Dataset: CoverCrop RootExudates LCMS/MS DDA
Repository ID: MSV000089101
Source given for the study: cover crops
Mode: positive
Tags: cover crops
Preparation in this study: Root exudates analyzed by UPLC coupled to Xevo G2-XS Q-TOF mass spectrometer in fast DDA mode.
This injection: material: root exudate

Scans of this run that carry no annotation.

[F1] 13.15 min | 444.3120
403.3332 36; 387.1752 32; 354.1339 33; 332.0898 30; 321.1686 30; 291.1604 100; 273.0705 32; 223.0916 36; 209.0804 84; 149.0963 35

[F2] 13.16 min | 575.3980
537.2268 57; 535.3022 50; 417.3757 55; 383.3911 60; 356.1766 60; 311.1928 100; 303.1444 65; 193.0921 55; 181.1239 62; 161.0269 48

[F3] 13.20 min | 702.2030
445.1223 26; 430.0926 21; 429.0869 44; 372.1054 16; 371.1003 77; 356.0721 17; 355.0725 100; 341.0178 26; 297.0816 18; 223.0620 13

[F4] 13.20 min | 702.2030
445.1243 19; 429.0898 58; 372.1052 20; 371.1028 76; 356.0754 20; 355.0717 100; 341.0250 24; 297.0857 19; 281.0543 24; 223.0636 20

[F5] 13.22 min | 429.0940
411.8917 46; 383.1314 69; 343.1227 46; 309.1632 46; 273.2583 100; 192.1138 46; 147.0664 100

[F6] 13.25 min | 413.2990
396.1984 65; 395.2291 74; 355.2308 59; 305.2127 85; 301.1342 59; 225.0511 97; 211.0339 79; 197.0825 100; 189.0164 56; 164.1261 76

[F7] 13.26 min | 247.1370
219.1556 9; 207.0382 13; 201.0499 9; 165.1141 20; 163.0958 8; 148.0943 6; 148.0848 10; 125.0925 6; 124.0862 100; 107.0604 9

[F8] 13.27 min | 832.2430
832.2406 30; 429.1114 11; 429.0913 17; 356.0656 14; 355.0708 100; 333.2702 11; 282.0719 10; 281.0685 11; 281.0482 18; 221.0753 15

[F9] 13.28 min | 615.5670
598.4933 67; 573.3202 62; 404.4932 44; 371.1725 44; 357.1884 49; 279.9104 56; 221.1609 100; 221.1392 80; 196.0628 62; 195.1432 73

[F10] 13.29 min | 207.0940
166.0989 6; 165.1217 14; 165.1125 28; 151.0344 7; 148.0881 100; 124.0926 42; 124.0825 12; 83.0625 51; 83.0533 6; 66.0356 15

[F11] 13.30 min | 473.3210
446.2446 100; 438.2216 100; 295.0872 37; 266.1216 47; 141.9946 39

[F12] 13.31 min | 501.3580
485.3362 19; 295.1775 100; 277.1683 79; 137.1382 24; 109.1088 39

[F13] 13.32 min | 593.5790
491.3257 5; 445.7954 5; 409.6541 7; 328.3583 6; 327.3384 55; 311.3279 8; 311.3140 12; 310.3140 100; 309.3395 18; 309.3279 37

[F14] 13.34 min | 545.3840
528.3005 70; 527.2559 60; 517.2903 60; 436.3781 100; 268.2229 63; 237.1456 70; 127.0723 67

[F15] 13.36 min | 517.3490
433.1904 55; 357.1487 67; 316.1114 58; 196.1544 100; 177.1236 55; 175.0782 79; 137.0582 55; 124.0876 88

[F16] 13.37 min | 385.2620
369.1132 28; 344.3058 100; 340.2032 34; 301.1053 25; 217.1252 25; 102.0956 48

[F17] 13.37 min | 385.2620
378.1296 79; 338.8127 100; 273.1205 79; 263.1340 79; 256.2595 79; 231.1037 79; 175.1546 100; 167.0685 75; 163.1104 87; 69.0715 83

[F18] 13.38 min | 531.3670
531.3602 100; 516.3427 27; 514.2986 27; 490.4179 32; 484.3052 61; 463.2032 24; 317.0480 24; 277.2159 57; 262.1856 26; 247.0241 28

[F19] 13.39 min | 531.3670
488.2043 100; 331.1209 79; 197.2053 79; 195.0648 53; 187.1107 59; 103.0396 68

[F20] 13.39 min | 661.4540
648.9616 23; 607.3816 47; 593.4413 36; 570.5298 24; 490.3421 24; 489.3651 44; 489.3474 100; 477.8988 24; 350.8721 20; 340.2377 26

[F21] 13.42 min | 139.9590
108.0741 7; 100.0818 60; 100.0756 100; 98.9836 13; 98.9651 7; 81.0665 5; 80.9745 41; 57.9367 6

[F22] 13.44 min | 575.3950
572.1582 100; 559.3685 58; 500.1690 58; 307.1376 55; 223.1783 73; 145.1013 94

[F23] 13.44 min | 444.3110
427.2155 36; 352.0304 36; 341.0229 98; 284.9702 36; 237.9561 92; 170.0528 54; 147.0706 48; 143.1085 100; 124.0917 48

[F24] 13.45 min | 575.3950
559.9321 67; 527.0709 58; 523.4526 58; 505.4369 72; 463.2304 67; 345.2149 61; 329.1609 67; 195.1425 100; 127.1156 61; 95.0832 64

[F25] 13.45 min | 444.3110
427.2845 66; 405.1663 66; 399.1610 100; 327.1703 46; 297.1928 46; 263.1528 44

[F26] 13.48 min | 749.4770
724.6835 24; 715.6942 30; 703.4642 92; 525.7895 28; 479.3754 100; 448.9661 30; 149.0249 27; 117.0930 32

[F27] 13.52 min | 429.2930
429.2867 70; 412.2893 100; 385.2175 47; 256.2617 37; 247.1281 37; 228.1449 37; 197.0967 84; 149.0583 76; 136.0882 43; 121.1011 37

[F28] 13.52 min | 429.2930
411.1818 100; 350.3669 54; 345.1369 59; 321.9558 65; 305.1814 70; 265.2259 95; 248.0982 62; 157.0244 65; 133.0655 76; 94.0393 73

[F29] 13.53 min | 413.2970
413.2994 100; 374.2105 18; 282.1184 36; 243.1134 13; 217.1055 19

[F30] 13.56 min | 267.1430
226.1555 3; 223.9808 2; 187.1575 4; 175.1161 3; 107.0822 3; 98.9899 36; 98.9840 100; 81.0771 3; 80.9741 10; 67.9408 3

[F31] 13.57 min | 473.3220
473.3184 100; 448.4206 72; 446.2560 63; 426.0332 82; 362.1922 66; 293.2251 82; 107.0890 57

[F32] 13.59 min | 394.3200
394.3227 90; 379.1658 60; 325.0448 45; 316.0737 41; 197.2100 43; 134.1076 100; 134.1002 45; 133.0794 43; 123.1134 43; 109.1020 45

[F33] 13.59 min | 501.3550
484.3803 13; 461.3083 30; 332.2394 17; 296.1754 12; 295.1878 29; 295.1716 100; 277.1582 27; 179.0534 16; 133.0723 16

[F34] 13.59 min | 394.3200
254.8673 84; 225.0661 76; 207.1431 72; 197.1986 100; 118.0762 72; 105.0706 88

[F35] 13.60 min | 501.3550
457.1961 16; 455.2904 51; 295.1882 21; 295.1732 100; 277.1627 79; 179.0530 17; 169.0351 26; 135.0824 65; 133.0676 17

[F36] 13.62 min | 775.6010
764.5433 61; 715.6691 50; 663.4722 61; 526.8677 100; 519.3546 55; 445.1121 45; 429.0923 41; 357.2014 45; 223.0693 48; 102.1285 52

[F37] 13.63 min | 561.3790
403.2289 58; 353.3926 65; 300.1203 74; 135.0833 100; 130.1247 71

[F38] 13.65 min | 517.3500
476.9372 38; 472.2223 40; 445.2954 100; 306.9914 48; 306.1295 46; 281.0505 46

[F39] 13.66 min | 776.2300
445.1152 31; 430.0920 18; 429.0867 37; 372.1072 31; 371.1015 100; 355.0825 31; 355.0668 56; 341.0261 15; 281.0524 46; 223.0665 16

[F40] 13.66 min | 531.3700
514.1967 100; 485.4428 62; 309.1415 62; 105.0041 76

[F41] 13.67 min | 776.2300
445.1231 45; 430.0967 15; 429.0920 50; 372.1056 19; 371.1013 100; 356.0673 12; 355.0717 79; 341.0171 12; 281.0527 38; 223.0628 10

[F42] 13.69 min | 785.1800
785.1882 100; 775.4316 2; 766.7546 2; 722.4745 2; 373.1056 2; 281.0479 2; 116.1092 2

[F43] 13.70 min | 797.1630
797.1647 100; 770.4831 7; 757.3804 5; 742.6422 6; 721.5280 6; 607.5832 5; 523.3885 7; 496.4057 5; 388.4370 5; 58.0731 7

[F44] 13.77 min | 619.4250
540.8455 31; 516.8917 31; 376.4182 26; 371.1845 100; 333.2003 26; 319.2368 32; 307.1615 29; 205.1104 26; 158.9822 34; 133.0786 31

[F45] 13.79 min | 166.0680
140.0639 6; 127.0504 6; 125.0891 8; 124.0885 100; 123.0797 19; 120.0796 5; 107.0586 11; 96.0675 10; 83.0629 12

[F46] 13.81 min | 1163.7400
1161.4185 62; 1124.9879 76; 1123.9886 62; 942.5673 79; 907.6635 69; 820.5245 69; 710.4904 100

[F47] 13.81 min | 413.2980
395.1603 87; 357.7206 100; 317.2190 96; 189.1608 78; 83.0111 78

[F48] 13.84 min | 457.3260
321.1210 100; 261.1266 76; 248.9788 84; 147.0298 72; 82.0384 80

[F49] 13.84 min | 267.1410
223.1640 10; 210.0678 8; 205.1237 8; 197.1267 6; 133.0720 17; 98.9883 97; 98.9813 100; 93.0698 6; 91.0529 7; 67.0555 12

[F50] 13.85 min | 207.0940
166.1196 11; 165.1213 7; 149.0949 16; 148.0931 29; 148.0831 31; 124.0904 100; 119.0842 7; 84.9510 9; 83.0617 65; 66.0344 7

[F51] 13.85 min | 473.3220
446.2245 100; 389.0497 83; 287.1434 75; 213.0877 92; 150.9910 92

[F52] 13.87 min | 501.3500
414.0552 10; 341.0163 9; 295.1837 39; 295.1721 100; 277.1656 38; 178.0979 9

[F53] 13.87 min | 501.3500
483.2615 27; 471.3690 26; 295.1769 84; 295.1601 29; 277.1704 43; 277.1612 22; 197.1889 22; 194.2024 24; 189.1139 22; 135.0813 100

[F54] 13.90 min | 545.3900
472.3147 48; 464.0141 43; 444.8391 100; 185.0896 31

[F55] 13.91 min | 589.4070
589.4122 100; 562.1795 23; 494.5839 18; 446.4424 37; 437.2209 16; 414.1209 16; 361.2117 16; 185.1475 19; 133.1068 20

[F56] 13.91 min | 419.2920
419.2905 19; 307.1222 16; 171.1389 6; 167.0261 9; 150.0203 11; 149.0372 30; 149.0252 100; 147.0513 6; 88.0785 6; 85.1008 14

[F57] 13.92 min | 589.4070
547.3458 100; 529.3086 80; 466.1898 96; 295.2775 88; 273.2084 72

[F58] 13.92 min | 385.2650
367.2235 44; 339.1668 49; 305.1656 49; 287.0281 85; 284.2114 88; 160.9990 100; 137.0537 59

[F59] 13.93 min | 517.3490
517.3464 60; 443.1921 29; 432.2467 60; 419.2334 37; 364.1941 100; 193.1974 35

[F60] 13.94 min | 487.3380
460.2145 89; 280.1953 100; 260.2070 67

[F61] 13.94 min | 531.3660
312.8240 64; 277.2107 100; 105.0045 55; 95.9105 61

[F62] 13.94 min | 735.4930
735.4981 100; 676.4600 5; 599.3971 5; 549.5319 5; 493.5699 13; 458.3854 6; 348.2728 4; 264.1784 4; 253.2775 5; 241.2232 4

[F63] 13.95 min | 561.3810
543.3716 53; 427.3535 58; 365.8097 79; 181.9020 100

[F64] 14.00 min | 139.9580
115.0548 12; 100.0753 100; 98.0619 7; 96.0385 5; 80.9756 60; 78.0454 7; 57.0509 5

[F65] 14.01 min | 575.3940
529.3807 70; 493.9161 68; 476.2685 100; 457.1014 51; 394.8232 95; 175.0367 73; 136.0532 73

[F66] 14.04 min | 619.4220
602.4899 59; 537.9592 87; 193.0829 59; 138.1394 100

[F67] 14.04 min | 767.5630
767.5663 100; 750.7612 56; 607.4243 84; 595.3525 56; 507.3171 79; 505.3411 47; 495.4123 88; 467.3848 47; 327.0603 63; 127.1085 47

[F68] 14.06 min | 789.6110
772.7022 54; 748.9737 100; 734.4638 68; 726.6691 59; 717.5225 49; 610.4106 84; 508.3916 70; 309.1931 57; 215.1413 65; 133.0872 57

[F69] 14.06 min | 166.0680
148.1176 6; 125.0880 17; 124.0961 22; 124.0876 100; 123.9258 6; 107.0615 9; 93.0557 6; 91.0593 6; 83.0612 12; 66.0361 6

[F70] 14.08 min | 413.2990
396.1892 81; 314.0358 77; 270.0813 69; 245.0665 81; 218.1109 100; 181.0498 69; 149.0937 100

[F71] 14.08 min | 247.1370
206.1245 5; 176.0476 5; 173.0238 9; 165.1125 5; 148.0848 13; 141.0103 5; 124.0968 23; 124.0879 100; 106.9599 5; 83.0610 10

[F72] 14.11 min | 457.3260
457.3205 100; 417.1595 26; 413.0981 11; 351.1704 12; 171.0049 14; 135.0788 16; 97.0127 11

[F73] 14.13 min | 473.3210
433.3180 58; 427.8329 50; 345.1400 61; 306.1266 56; 288.1682 100

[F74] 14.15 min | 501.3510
491.8740 17; 484.3374 17; 470.2547 17; 340.1888 22; 319.1333 18; 295.1853 100; 295.1685 79; 277.1657 18; 205.1502 20; 135.0791 36

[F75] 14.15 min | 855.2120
855.2181 100; 838.6156 2; 814.9417 2; 806.9037 2; 782.6038 2; 703.4382 3; 702.4062 3; 568.3691 2; 374.0926 2; 286.0384 2

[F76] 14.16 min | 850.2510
503.1058 17; 445.1245 36; 429.0938 16; 372.1018 31; 371.1089 100; 356.0707 21; 355.0711 37; 341.0227 13; 297.0898 17; 281.0529 12

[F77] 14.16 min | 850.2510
446.1219 27; 445.1194 57; 429.0870 23; 372.1019 24; 371.1041 100; 356.0785 14; 355.0709 88; 341.0194 13; 281.0614 12; 281.0519 26

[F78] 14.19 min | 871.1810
871.1745 100; 855.8508 20; 808.4694 7; 779.5106 6; 588.4589 8; 588.2541 7; 468.0825 6; 453.3896 6; 233.1782 7; 213.0573 6

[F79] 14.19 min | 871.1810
871.1694 100; 703.9060 23; 589.4641 12; 461.1199 15; 343.9214 44; 216.1776 38; 99.0505 12

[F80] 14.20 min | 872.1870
872.1757 100; 845.6137 6; 791.9666 5; 709.2650 11; 633.9343 4; 447.2862 4; 271.0179 4

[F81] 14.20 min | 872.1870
872.1860 100; 806.6381 4; 726.9919 5; 681.9905 4; 596.9615 5; 498.1748 5; 453.9215 5

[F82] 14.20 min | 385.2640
356.6829 53; 344.0107 71; 311.1833 59; 294.2032 79; 267.1851 56; 254.1779 65; 249.1455 79; 95.0497 100

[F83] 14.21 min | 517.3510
365.1732 32; 328.2121 30; 296.3045 32; 221.1249 40; 147.0742 58; 107.9713 100

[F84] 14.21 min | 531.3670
516.3621 96; 487.6989 96; 485.3463 100; 295.1703 69; 203.9336 92

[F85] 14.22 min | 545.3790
517.3687 29; 487.3663 25; 463.9537 43; 355.2897 30; 264.1446 100; 261.1452 22

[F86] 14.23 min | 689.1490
689.1548 100; 645.4316 3; 434.0920 2; 433.0816 3; 432.0935 2; 359.0706 3; 358.0612 3; 357.0728 4; 283.0515 5; 56.0184 2

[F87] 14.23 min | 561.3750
521.3068 67; 439.7995 80; 263.1100 100; 142.0514 60

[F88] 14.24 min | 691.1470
636.5472 67; 600.3743 67; 560.4509 100; 550.5126 78; 434.0865 78; 330.9731 100; 223.0753 78; 208.0318 100; 144.9273 74; 133.0829 74

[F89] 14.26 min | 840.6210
840.6200 100; 826.9172 5; 796.4166 5; 768.4213 5; 758.9438 8; 626.6934 6; 588.3327 7; 561.3167 5; 231.1597 5; 81.0282 5

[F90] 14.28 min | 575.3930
531.3069 78; 503.2460 87; 373.2650 78; 319.1146 100; 289.0580 78

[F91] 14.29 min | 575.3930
554.1571 53; 416.7914 53; 415.0479 47; 352.2448 100; 121.0249 53

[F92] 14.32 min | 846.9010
846.9062 100; 587.3479 20; 555.3987 30; 429.0859 38; 371.1000 22; 281.0521 42; 124.0882 21

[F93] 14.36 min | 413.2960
413.2925 100; 285.9906 27; 222.1554 14; 211.1900 34; 83.0856 12

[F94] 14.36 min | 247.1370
218.0648 3; 201.0477 14; 190.9982 3; 165.1210 6; 165.1111 4; 148.0906 16; 136.0875 4; 125.0983 4; 125.0889 7; 124.0867 100

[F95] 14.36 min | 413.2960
231.1005 82; 219.0452 82; 213.1204 100

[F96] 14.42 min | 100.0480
83.0753 35; 82.0662 18; 72.0772 28; 72.0545 100; 69.0389 55; 58.0323 39; 58.0272 25

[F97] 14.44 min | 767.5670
767.5706 100; 726.7039 11; 681.5095 7; 599.3320 7; 567.3613 6; 413.0896 6; 409.7754 8; 389.2253 8; 369.3686 11; 185.0626 6

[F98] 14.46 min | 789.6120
752.8722 71; 730.7158 75; 698.5027 75; 667.4314 71; 642.5040 64; 438.3224 68; 375.2869 100

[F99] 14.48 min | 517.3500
461.2828 100; 437.1282 39; 432.2765 37; 349.1973 41; 317.1256 61; 243.2087 80; 217.0789 55

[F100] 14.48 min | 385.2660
385.2607 72; 378.1457 53; 358.1894 81; 344.2326 58; 339.0820 53; 273.1197 69; 252.1363 56; 133.0998 100
